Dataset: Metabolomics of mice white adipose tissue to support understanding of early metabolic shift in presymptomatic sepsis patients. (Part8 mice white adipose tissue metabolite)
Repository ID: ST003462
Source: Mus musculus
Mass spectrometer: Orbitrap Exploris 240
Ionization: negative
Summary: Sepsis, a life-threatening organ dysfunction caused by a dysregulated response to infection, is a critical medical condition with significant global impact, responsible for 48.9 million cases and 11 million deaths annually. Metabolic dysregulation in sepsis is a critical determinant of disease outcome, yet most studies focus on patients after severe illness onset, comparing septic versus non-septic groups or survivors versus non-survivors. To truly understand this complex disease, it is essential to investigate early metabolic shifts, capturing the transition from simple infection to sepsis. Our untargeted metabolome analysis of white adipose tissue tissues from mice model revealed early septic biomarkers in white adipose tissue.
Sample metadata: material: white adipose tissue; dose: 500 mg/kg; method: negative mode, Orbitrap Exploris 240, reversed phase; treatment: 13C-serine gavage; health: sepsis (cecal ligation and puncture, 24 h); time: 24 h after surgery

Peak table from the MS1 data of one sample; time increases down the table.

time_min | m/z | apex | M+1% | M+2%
1.44 | 263.872 | 7.7e4 | - | -
1.44 | 213.889 | 7.3e4 | - | -
1.44 | 323.060 | 6.6e4 | - | -
1.44 | 165.844 | 6.5e4 | - | -
1.44 | 235.039 | 6.3e4 | - | -
1.44 | 329.901 | 6.1e4 | - | -
1.44 | 213.873 | 5.3e4 | - | -
1.44 | 311.934 | 5.2e4 | - | -
1.44 | 231.871 | 5.1e4 | - | -
1.44 | 287.926 | 5.1e4 | - | -
1.44 | 179.842 | 4.9e4 | - | -
1.45 | 287.052 | 1.4e5 | - | -
1.45 | 111.020 | 6.3e4 | - | -
1.45 | 209.067 | 5.3e4 | - | -
1.46 | 133.992 | 1.5e5 | - | -
1.46 | 185.057 | 8.3e4 | - | -
1.46 | 341.109 | 8.0e4 | - | -
1.46 | 377.086 | 7.9e4 | 25 | 28
1.46 | 387.115 | 7.8e4 | - | -
1.46 | 207.045 | 5.2e4 | - | -
1.47 | 119.035 | 3.9e5 | 6 | -
1.47 | 159.078 | 3.9e5 | - | -
1.47 | 259.986 | 2.2e5 | - | -
1.47 | 219.099 | 2.1e5 | - | -
1.47 | 101.024 | 1.6e5 | - | -
1.47 | 126.905 | 1.5e5 | - | -
1.47 | 249.958 | 1.1e5 | - | -
1.47 | 239.929 | 1.1e5 | - | -
1.47 | 203.068 | 1.0e5 | - | -
1.47 | 417.918 | 9.2e4 | - | -
1.47 | 267.994 | 8.0e4 | - | -
1.47 | 241.926 | 6.9e4 | - | -
1.47 | 142.051 | 6.4e4 | - | -
1.47 | 347.995 | 6.1e4 | - | -
1.48 | 308.971 | 3.3e5 | 11 | 26
1.48 | 324.094 | 2.3e5 | - | -
1.48 | 319.000 | 2.1e5 | 10 | -
1.48 | 365.005 | 1.3e5 | 13 | -
1.48 | 103.004 | 1.3e5 | - | -
1.48 | 274.105 | 1.1e5 | - | -
1.48 | 336.052 | 6.3e4 | - | -
1.48 | 87.009 | 5.6e4 | - | -
1.49 | 354.976 | 2.1e5 | 17 | 32
1.49 | 380.924 | 2.0e5 | 18 | 80
1.49 | 275.054 | 8.2e4 | - | -
1.51 | 273.911 | 3.2e5 | - | -
1.51 | 275.907 | 2.1e5 | - | -
1.51 | 237.934 | 1.8e5 | - | -
1.51 | 137.899 | 1.6e5 | - | -
1.51 | 221.843 | 1.4e5 | - | -
1.51 | 149.046 | 7.1e4 | - | -
1.51 | 247.962 | 6.9e4 | - | -
1.51 | 91.004 | 5.8e4 | - | -
1.52 | 205.840 | 3.1e5 | - | -
1.52 | 565.048 | 3.0e5 | 21 | 6
1.52 | 163.847 | 1.3e5 | - | -
1.52 | 134.988 | 8.1e4 | - | -
1.52 | 199.899 | 5.9e4 | - | -
1.52 | 123.902 | 5.5e4 | - | -
1.52 | 257.914 | 5.3e4 | - | -
1.52 | 153.913 | 5.0e4 | - | -
1.53 | 183.848 | 3.6e5 | - | -
1.53 | 445.053 | 3.1e5 | - | -
1.53 | 185.845 | 2.6e5 | - | -
1.53 | 178.880 | 2.1e5 | - | -
1.53 | 159.869 | 1.7e5 | - | -
1.53 | 180.879 | 8.7e4 | - | -
1.53 | 239.903 | 8.0e4 | - | -
1.53 | 238.875 | 7.9e4 | - | -
1.53 | 228.846 | 7.3e4 | - | -
1.53 | 323.023 | 6.5e4 | - | -
1.53 | 193.877 | 6.3e4 | - | -
1.53 | 149.887 | 6.2e4 | - | -
1.53 | 230.843 | 5.5e4 | - | -
1.53 | 148.879 | 5.2e4 | - | -
1.53 | 218.817 | 5.1e4 | - | -
1.53 | 220.814 | 5.0e4 | - | -
1.54 | 307.984 | 2.1e5 | - | -
1.55 | 243.028 | 2.5e5 | - | -
1.55 | 145.062 | 2.4e5 | - | -
1.55 | 159.078 | 2.1e5 | - | -
1.55 | 203.067 | 2.1e5 | - | -
1.55 | 274.141 | 1.8e5 | - | -
1.55 | 274.985 | 1.2e5 | - | -
1.55 | 229.987 | 1.2e5 | - | -
1.55 | 314.043 | 1.1e5 | - | -
1.55 | 185.947 | 1.1e5 | - | -
1.55 | 157.931 | 1.0e5 | - | -
1.55 | 160.062 | 1.0e5 | - | -
1.55 | 185.057 | 9.9e4 | - | -
1.55 | 175.942 | 7.2e4 | - | -
1.55 | 590.194 | 6.9e4 | - | -
1.55 | 319.028 | 5.3e4 | - | -
1.56 | 85.030 | 3.7e5 | - | -
1.56 | 191.050 | 3.6e5 | - | -
1.56 | 261.073 | 3.0e5 | - | -
1.56 | 210.983 | 2.5e5 | - | -
1.56 | 219.015 | 2.3e5 | - | -
1.56 | 250.003 | 2.0e5 | - | -
1.56 | 175.025 | 1.9e5 | - | -
